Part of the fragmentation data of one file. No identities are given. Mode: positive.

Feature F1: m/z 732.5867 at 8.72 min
(184.0735 1000)

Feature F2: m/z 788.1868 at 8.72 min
(184.0735 1000)
(185.0769 154)

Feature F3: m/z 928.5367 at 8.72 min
(808.5814 1000)
(625.5214 689)
(749.5072 572)
(146.9818 510)
(86.0962 129)
(603.5388 100)
(502.2818 67)
(194.9117 63)
(176.8883 62)
(118.0087 61)
(78.0778 54)

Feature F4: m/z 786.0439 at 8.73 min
(184.0734 1000)

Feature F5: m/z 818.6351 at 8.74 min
(184.0735 1000)
(760.5823 145)
(677.5535 109)
(633.5701 104)

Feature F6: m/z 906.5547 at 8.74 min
(808.5821 1000)
(625.5168 999)
(146.9821 626)
(749.5070 582)
(603.5405 160)
(314.1501 114)
(402.4677 107)
(112.8974 96)
(160.9611 94)
(84.9537 87)

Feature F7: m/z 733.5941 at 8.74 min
(184.0734 1000)
(185.0770 110)

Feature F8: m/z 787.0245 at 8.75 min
(184.0734 1000)

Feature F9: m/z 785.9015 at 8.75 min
(184.0730 1000)

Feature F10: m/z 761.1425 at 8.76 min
(184.0734 1000)
(185.0769 47)

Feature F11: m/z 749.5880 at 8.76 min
(184.0734 1000)
(185.0768 156)
(749.5798 42)

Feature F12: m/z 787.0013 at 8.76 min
(184.0734 1000)

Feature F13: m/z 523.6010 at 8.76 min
(523.6003 1000)
(265.2720 28)
(353.8618 18)
(71.0850 17)

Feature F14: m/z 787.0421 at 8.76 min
(184.0733 1000)

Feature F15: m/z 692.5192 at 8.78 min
(551.5036 1000)
(577.5159 140)
(109.1011 43)
(71.0852 40)

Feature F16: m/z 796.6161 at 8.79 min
(184.0735 1000)

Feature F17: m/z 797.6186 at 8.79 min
(184.0734 1000)
(185.0767 106)

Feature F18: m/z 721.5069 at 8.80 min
(59.0607 1000)
(184.0734 820)
(185.0769 66)
(580.5300 45)
(216.8388 45)
(418.4176 44)

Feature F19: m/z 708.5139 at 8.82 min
(607.3910 1000)
(663.4533 737)
(551.3311 679)
(495.2644 499)
(577.0900 106)
(592.1947 91)
(637.3008 89)
(207.9320 86)
(381.3086 83)
(192.8096 73)
(63.9399 71)

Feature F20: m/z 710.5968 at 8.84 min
(264.2685 1000)
(710.5876 147)
(548.5441 48)
(252.2688 44)
(609.3917 42)

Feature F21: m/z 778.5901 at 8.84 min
(116.1434 1000)
(593.5493 103)

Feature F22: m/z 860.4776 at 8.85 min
(762.5044 1000)
(773.5032 213)
(582.7751 58)
(130.9781 55)
(207.7834 53)
(87.9880 45)

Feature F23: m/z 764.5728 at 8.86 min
(102.1278 1000)
(184.0734 292)
(185.0768 52)
(186.0778 50)

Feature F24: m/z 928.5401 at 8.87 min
(808.5774 1000)
(625.5142 760)
(749.5050 393)
(146.9823 316)
(194.0529 207)
(403.8338 206)
(143.9689 203)
(393.6627 187)
(166.9198 184)
(125.8632 182)
(180.9754 179)

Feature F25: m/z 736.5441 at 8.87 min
(74.0967 1000)
(184.0735 989)
(185.0775 313)
(186.0779 170)

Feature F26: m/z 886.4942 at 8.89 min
(788.5168 1000)
(397.2100 75)
(163.1474 75)
(184.8552 75)
(595.4069 73)
(587.9993 70)
(460.4430 68)

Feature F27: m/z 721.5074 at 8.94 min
(59.0608 1000)
(184.0734 174)
(580.5311 130)
(579.5250 62)

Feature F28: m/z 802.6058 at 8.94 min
(59.0607 1000)
(603.5369 927)
(588.4894 97)
(227.7503 94)
(318.2789 88)
(205.0607 81)

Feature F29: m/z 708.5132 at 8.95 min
(551.3306 1000)
(607.3934 976)
(663.4565 708)
(495.2677 566)
(593.3200 81)
(507.2581 81)
(231.2905 75)
(318.0580 70)
(245.2424 59)

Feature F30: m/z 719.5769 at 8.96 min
(578.5229 1000)
(184.0734 731)
(577.5189 107)
(185.0769 107)
(95.0857 49)

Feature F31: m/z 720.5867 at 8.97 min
(184.0734 1000)
(579.5268 168)
(185.0771 122)
(59.0607 83)
(186.0773 49)

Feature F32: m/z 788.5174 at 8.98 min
(184.0734 1000)
(185.0770 222)
(186.0778 78)

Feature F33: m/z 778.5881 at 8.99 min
(116.1435 1000)
(184.0732 79)
(185.0770 41)

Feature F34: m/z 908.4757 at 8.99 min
(788.5180 1000)
(644.0327 63)
(699.7207 57)
(304.9827 57)
(293.7389 48)
(133.0220 46)
(203.9960 42)

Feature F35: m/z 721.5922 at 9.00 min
(59.0607 1000)
(184.0733 463)
(185.0769 91)

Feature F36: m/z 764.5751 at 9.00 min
(102.1279 1000)

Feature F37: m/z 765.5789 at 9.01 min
(102.1279 1000)
(164.0084 173)
(103.1311 139)
(625.5212 112)

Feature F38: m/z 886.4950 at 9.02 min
(788.5182 1000)

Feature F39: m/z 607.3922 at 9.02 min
(495.2661 1000)
(439.2005 186)
(551.3253 179)
(600.5119 133)
(231.1661 107)
(140.8900 85)

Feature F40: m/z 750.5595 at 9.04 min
(88.1122 1000)
(184.0733 86)

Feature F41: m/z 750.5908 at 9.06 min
(88.1121 1000)
(184.0734 77)

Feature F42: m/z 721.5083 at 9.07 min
(59.0608 1000)
(184.0735 524)
(185.0770 110)

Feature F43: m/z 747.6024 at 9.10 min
(184.0735 1000)
(185.0771 238)
(186.0776 141)
(606.5402 54)

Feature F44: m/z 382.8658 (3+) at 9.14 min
(284.8888 1000)
(164.9300 742)
(266.8786 518)
(262.9064 232)
(142.9483 81)
(244.8967 57)

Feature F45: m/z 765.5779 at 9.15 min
(102.1278 1000)
(184.0735 607)
(186.0781 212)
(103.1311 191)
(185.0771 68)
(625.5150 54)
(698.0708 48)
(316.7523 48)
(726.9056 45)
(59.0496 44)
(474.8004 43)
(396.9111 42)

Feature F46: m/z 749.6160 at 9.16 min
(184.0733 1000)
(88.1120 412)
(185.0770 307)
(186.0777 227)
(706.4789 94)

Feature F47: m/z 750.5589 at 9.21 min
(88.1122 1000)
(184.0736 91)

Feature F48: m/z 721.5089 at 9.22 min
(184.0735 1000)
(185.0770 120)
(59.0607 59)

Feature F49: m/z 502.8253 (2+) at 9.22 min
(386.8369 1000)
(404.8472 815)
(284.8889 493)
(88.1120 387)
(164.9297 212)
(368.8250 198)
(266.8782 132)
(306.8709 69)

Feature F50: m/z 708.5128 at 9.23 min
(551.3293 1000)
(607.3932 906)
(495.2634 509)
(663.4496 438)
(697.8587 94)
(705.6361 88)
(175.9461 81)
(309.1835 80)
(81.0315 74)
(157.1099 71)

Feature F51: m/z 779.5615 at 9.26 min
(779.5634 1000)
(116.1434 304)
(497.3023 132)
(523.3204 52)
(379.7728 36)

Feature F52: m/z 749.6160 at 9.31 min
(184.0733 1000)
(185.0773 399)
(88.1122 338)
(186.0775 277)

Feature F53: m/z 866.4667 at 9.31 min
(746.5084 1000)
(184.0736 105)
(866.4559 66)
(533.3161 61)
(441.0015 54)
(164.1288 46)
(81.0403 45)
(77.0465 41)

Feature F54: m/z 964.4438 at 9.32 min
(746.5038 1000)
(866.4581 272)
(460.1183 80)
(472.1647 74)
(529.1767 74)
(194.8188 72)
(314.8777 68)
(186.9566 66)
(275.0581 65)
(379.3605 62)
(237.7798 61)

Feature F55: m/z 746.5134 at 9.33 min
(184.0734 1000)

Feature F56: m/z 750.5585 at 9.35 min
(88.1122 1000)
(164.0083 232)
(707.4979 158)
(120.9661 108)
(184.0732 52)
(609.5208 48)
(587.5369 43)
(441.2363 43)

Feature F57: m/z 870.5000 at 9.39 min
(772.5236 1000)
(586.4179 46)
(81.1095 43)
(108.9139 42)
(355.8730 41)

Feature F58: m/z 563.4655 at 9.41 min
(563.4648 1000)
(512.7905 29)
(542.1380 28)
(174.8444 28)
(376.2084 28)
(71.0855 27)
(69.0700 25)
(57.0703 23)

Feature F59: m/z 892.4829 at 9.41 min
(772.5242 1000)
(397.7328 77)
(213.2565 70)
(276.0888 65)
(254.0159 64)
(348.7117 64)
(464.7376 62)
(223.1780 60)

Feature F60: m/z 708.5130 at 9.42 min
(607.3902 1000)
(551.3284 968)
(663.4494 712)
(495.2668 620)
(179.1384 174)
(392.2957 174)
(443.2331 157)
(62.9529 140)

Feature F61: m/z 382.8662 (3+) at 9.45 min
(284.8891 1000)
(164.9301 740)
(266.8784 444)
(262.9067 202)
(142.9482 98)
(244.8964 60)
(346.8442 45)

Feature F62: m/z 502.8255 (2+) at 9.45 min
(386.8372 1000)
(404.8468 655)
(284.8892 552)
(88.1121 355)
(164.9300 221)
(266.8787 200)
(368.8265 197)
(306.8710 74)
(110.3655 41)

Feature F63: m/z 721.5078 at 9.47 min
(59.0608 1000)
(184.0732 717)
(259.1915 76)
(608.9937 76)
(333.6669 64)
(385.1071 64)
(299.9321 63)
(126.9358 61)
(408.7887 60)
(198.1852 59)
(370.9273 59)

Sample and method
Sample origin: Homo sapiens
Instrument: Thermo Q Exactive Orbitrap
Study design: Lipidomics of prostate cancer 22Rv1 cells comparing control with two CRISPR knockouts of THEM6, a gene linked to treatment resistance and lipid homeostasis. Each cell line was extracted in three biological replicates with three technical injections each.
Extract: butanol-methanol 1:1
Material: prostate cancer cells
Genotype: wild type control
Strain: 22Rv1
Run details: condition: 22rv1_CTL
Dataset: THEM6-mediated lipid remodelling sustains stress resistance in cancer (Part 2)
